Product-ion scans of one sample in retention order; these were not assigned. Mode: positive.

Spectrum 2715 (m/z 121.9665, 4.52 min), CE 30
79.054 / 999; 81.070 / 513; 107.073 / 545

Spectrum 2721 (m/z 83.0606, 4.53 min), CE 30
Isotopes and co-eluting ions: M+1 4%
56.050 / 20; 83.061 / 999

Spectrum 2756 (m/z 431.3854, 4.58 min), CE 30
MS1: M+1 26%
66.057 / 424; 67.055 / 525; 71.925 / 486; 81.070 / 728; 93.070 / 453; 95.086 / 999; 124.898 / 472; 245.288 / 592; 312.298 / 544; 413.304 / 821

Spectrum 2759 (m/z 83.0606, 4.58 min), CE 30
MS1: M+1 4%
56.050 / 23; 83.060 / 999

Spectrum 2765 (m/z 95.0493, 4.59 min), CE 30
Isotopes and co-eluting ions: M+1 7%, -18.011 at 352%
67.054 / 608; 95.049 / 999

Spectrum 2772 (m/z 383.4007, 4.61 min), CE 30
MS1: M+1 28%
81.070 / 999; 192.901 / 903; 366.727 / 901

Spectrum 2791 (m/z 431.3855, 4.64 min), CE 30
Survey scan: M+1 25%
81.070 / 888; 95.086 / 999; 109.102 / 505; 296.741 / 430; 413.302 / 504

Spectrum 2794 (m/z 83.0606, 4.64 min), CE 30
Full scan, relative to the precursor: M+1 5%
56.050 / 24; 83.061 / 999

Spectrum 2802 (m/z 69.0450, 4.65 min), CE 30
69.045 / 999

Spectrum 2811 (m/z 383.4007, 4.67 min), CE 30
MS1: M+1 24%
199.909 / 999; 351.025 / 631

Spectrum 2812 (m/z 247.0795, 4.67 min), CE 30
124.087 / 804; 247.080 / 999

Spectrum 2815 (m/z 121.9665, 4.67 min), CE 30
79.054 / 999; 81.070 / 564; 107.073 / 551

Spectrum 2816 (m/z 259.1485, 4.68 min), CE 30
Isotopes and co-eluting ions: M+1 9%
59.828 / 865; 121.551 / 789; 154.740 / 999; 202.907 / 905

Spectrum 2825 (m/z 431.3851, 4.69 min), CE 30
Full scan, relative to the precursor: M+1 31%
81.070 / 999; 84.086 / 480; 95.086 / 884; 107.086 / 463; 226.182 / 465; 304.178 / 525; 413.306 / 832

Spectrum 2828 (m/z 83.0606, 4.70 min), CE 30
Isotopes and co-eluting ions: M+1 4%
56.050 / 18; 83.061 / 999

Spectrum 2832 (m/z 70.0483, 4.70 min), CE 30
70.042 / 181; 70.048 / 999

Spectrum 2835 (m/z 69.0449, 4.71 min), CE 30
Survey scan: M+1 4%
69.045 / 999

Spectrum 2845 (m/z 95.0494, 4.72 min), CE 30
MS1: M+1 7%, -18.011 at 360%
67.054 / 426; 95.050 / 999

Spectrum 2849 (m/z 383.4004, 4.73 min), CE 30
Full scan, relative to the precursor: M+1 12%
54.111 / 621; 71.871 / 583; 112.300 / 575; 194.588 / 656; 201.505 / 999; 308.229 / 646

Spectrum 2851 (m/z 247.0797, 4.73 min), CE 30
124.087 / 999; 148.087 / 20; 247.080 / 456

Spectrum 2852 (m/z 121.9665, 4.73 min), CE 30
79.054 / 999; 81.070 / 623; 107.073 / 459

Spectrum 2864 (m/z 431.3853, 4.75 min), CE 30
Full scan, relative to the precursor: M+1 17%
62.958 / 676; 81.070 / 999; 95.086 / 861; 162.951 / 664; 173.134 / 850; 213.191 / 785; 302.313 / 702; 413.302 / 926

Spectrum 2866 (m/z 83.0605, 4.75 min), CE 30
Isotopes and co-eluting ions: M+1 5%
56.050 / 21; 83.061 / 999

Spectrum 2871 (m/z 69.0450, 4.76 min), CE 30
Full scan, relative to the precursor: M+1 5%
69.045 / 999

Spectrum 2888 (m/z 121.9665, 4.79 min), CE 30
79.054 / 999; 81.070 / 435; 107.073 / 539

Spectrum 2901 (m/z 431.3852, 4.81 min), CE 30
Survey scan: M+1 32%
80.958 / 468; 81.070 / 959; 92.021 / 444; 95.086 / 999; 213.017 / 562; 228.195 / 537; 300.998 / 486; 312.298 / 643; 413.296 / 529

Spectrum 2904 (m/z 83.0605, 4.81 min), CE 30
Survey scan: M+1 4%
56.050 / 22; 83.061 / 999

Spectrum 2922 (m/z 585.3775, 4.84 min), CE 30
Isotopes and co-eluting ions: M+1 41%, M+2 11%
136.062 / 999

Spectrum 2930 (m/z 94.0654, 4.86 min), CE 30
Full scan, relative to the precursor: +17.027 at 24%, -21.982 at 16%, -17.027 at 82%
53.039 / 6; 94.065 / 999

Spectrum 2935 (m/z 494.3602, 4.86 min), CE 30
213.156 / 448; 280.222 / 572; 494.356 / 999

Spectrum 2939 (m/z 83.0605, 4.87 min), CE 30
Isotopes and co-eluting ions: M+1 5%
56.050 / 21; 83.061 / 999

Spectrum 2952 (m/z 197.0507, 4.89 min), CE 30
81.070 / 851; 84.045 / 868; 95.086 / 999; 179.163 / 814

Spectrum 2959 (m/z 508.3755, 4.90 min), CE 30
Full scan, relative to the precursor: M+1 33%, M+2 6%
59.061 / 999

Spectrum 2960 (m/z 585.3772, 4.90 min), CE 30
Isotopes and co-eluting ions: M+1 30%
136.062 / 999

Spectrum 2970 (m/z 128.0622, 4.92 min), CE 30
56.440 / 39; 56.632 / 42; 67.694 / 48; 74.160 / 45; 102.421 / 42; 128.062 / 999

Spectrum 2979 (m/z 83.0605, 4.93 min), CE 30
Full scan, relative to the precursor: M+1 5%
56.050 / 22; 83.061 / 999

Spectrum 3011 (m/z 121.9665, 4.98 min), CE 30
79.054 / 999; 81.070 / 740; 107.073 / 608

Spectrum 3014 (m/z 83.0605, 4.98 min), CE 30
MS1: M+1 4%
56.050 / 20; 83.061 / 999

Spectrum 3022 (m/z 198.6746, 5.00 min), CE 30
55.055 / 515; 57.070 / 503; 69.070 / 999; 83.086 / 978; 97.101 / 691

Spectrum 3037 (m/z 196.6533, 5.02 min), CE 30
67.055 / 537; 81.070 / 917; 84.045 / 904; 95.086 / 999

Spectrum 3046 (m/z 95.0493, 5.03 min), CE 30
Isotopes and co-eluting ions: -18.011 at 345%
67.055 / 482; 95.050 / 999

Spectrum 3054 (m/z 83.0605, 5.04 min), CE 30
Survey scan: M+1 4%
56.050 / 20; 83.061 / 999

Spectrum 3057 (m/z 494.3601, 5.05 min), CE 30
396.327 / 317; 414.339 / 999; 450.178 / 46; 473.204 / 44

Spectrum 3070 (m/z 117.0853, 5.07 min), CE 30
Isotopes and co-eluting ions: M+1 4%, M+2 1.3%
75.063 / 13; 89.090 / 97; 107.101 / 22; 117.085 / 999

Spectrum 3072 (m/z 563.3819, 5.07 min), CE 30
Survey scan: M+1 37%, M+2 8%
114.066 / 999

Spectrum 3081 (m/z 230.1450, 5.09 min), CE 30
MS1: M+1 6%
114.067 / 987; 117.085 / 999

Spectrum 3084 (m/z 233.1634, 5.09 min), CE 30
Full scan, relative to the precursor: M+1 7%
117.085 / 999

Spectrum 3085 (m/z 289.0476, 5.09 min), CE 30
175.990 / 37; 193.999 / 999; 289.048 / 859

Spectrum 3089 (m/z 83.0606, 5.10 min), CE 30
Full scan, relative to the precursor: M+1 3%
56.050 / 24; 83.061 / 999

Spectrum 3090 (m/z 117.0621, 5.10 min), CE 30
75.063 / 112; 89.090 / 999; 107.101 / 105

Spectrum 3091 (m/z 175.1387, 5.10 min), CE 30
59.061 / 999; 117.085 / 72

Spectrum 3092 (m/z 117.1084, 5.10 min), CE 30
75.063 / 121; 89.090 / 999; 107.101 / 130; 117.105 / 62; 117.110 / 75

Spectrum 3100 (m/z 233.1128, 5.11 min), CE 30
117.085 / 999

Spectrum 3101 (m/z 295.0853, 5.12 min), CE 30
179.010 / 35; 197.018 / 999; 198.006 / 29; 295.086 / 935

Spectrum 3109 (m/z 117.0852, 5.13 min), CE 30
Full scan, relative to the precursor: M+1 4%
75.063 / 7; 89.090 / 91; 117.085 / 999

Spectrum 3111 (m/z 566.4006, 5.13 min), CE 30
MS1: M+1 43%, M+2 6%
117.085 / 999

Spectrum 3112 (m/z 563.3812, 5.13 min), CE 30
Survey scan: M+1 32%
114.066 / 999

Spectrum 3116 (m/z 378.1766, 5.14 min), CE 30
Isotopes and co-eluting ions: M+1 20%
56.704 / 233; 80.721 / 206; 83.149 / 210; 139.040 / 284; 156.269 / 213; 163.501 / 207; 171.066 / 999; 199.435 / 832; 236.591 / 228; 326.737 / 213; 363.560 / 230

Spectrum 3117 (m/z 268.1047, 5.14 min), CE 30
136.062 / 999; 268.105 / 195

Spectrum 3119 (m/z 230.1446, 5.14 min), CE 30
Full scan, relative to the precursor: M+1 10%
114.066 / 976; 117.085 / 999; 230.141 / 287

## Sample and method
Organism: Homo sapiens
Instrument: Thermo Q Exactive Plus Orbitrap
Method: HILIC, positive mode
Material: jejunum lumen supernatant
Time: time point 5
Sample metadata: factor: Time point 5
Study: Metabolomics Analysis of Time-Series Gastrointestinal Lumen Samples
